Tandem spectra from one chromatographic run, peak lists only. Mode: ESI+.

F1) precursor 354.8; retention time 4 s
Top [70-100%]: [284.5]
Mid [10-30%]: [266.5; 354.8]
Low [0-10%]: [218.7; 269.1]

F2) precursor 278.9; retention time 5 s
Top [70-100%]: [148.9; 204.5]
Mid [10-30%]: [202.5; 279.0]
Low [0-10%]: [112.0; 149.6; 166.5; 222.6; 248.8]

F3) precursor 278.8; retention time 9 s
Top [70-100%]: [204.5]
High [30-70%]: [148.8]
Mid [10-30%]: [249.7]
Low [0-10%]: [80.8; 165.5; 166.7; 248.7]

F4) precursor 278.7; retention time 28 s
Top [70-100%]: [204.4]
High [30-70%]: [148.8]
Mid [10-30%]: [166.6; 222.5]
Low [0-10%]: [200.0; 202.9; 249.6; 278.7]

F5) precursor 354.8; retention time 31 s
Top [70-100%]: [284.4]
High [30-70%]: [266.8; 354.7]
Low [0-10%]: [268.8; 339.0]

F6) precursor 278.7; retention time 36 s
Top [70-100%]: [148.9]
High [30-70%]: [204.4]
Mid [10-30%]: [166.3; 218.6; 249.6]
Low [0-10%]: [202.9; 232.8]

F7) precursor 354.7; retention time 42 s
Top [70-100%]: [284.5]
Mid [10-30%]: [266.9; 268.9]
Low [0-10%]: [283.8]

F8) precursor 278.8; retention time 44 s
Top [70-100%]: [148.9; 204.5]
Mid [10-30%]: [201.2; 250.0]
Low [0-10%]: [198.1; 222.4; 235.9; 245.6; 261.0; 278.9]

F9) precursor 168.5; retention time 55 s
Top [70-100%]: [150.6]
High [30-70%]: [149.9]
Mid [10-30%]: [94.8; 121.7; 135.5; 168.2]
Low [0-10%]: [122.6]

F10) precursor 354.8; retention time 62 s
Top [70-100%]: [284.6]
Mid [10-30%]: [266.7; 268.9; 354.8]
Low [0-10%]: [289.5]

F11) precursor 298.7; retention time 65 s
Top [70-100%]: [298.9]
Mid [10-30%]: [173.1; 264.6; 281.9]
Low [0-10%]: [257.0; 283.0]

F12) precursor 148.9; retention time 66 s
Top [70-100%]: [148.8]
High [30-70%]: [120.9]
Low [0-10%]: [130.8]

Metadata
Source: Pseudomonas aeruginosa
MS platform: LCQ Advantage
Study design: Pseudomonas aeruginosa PA14 was grown with or without the bile acid taurolithocholic acid (TLCA) to see how it alters specialized metabolism. Extracts were separated into fractions A-G and analysed by tandem MS, with media-only and media plus TLCA controls.
Treatment: untreated
Strain: PA14
Project: Biofilm inhibitor taurolithocholic acid alters colony morphology, specialized metabolism, and virulence of Pseudomonas aeruginosa
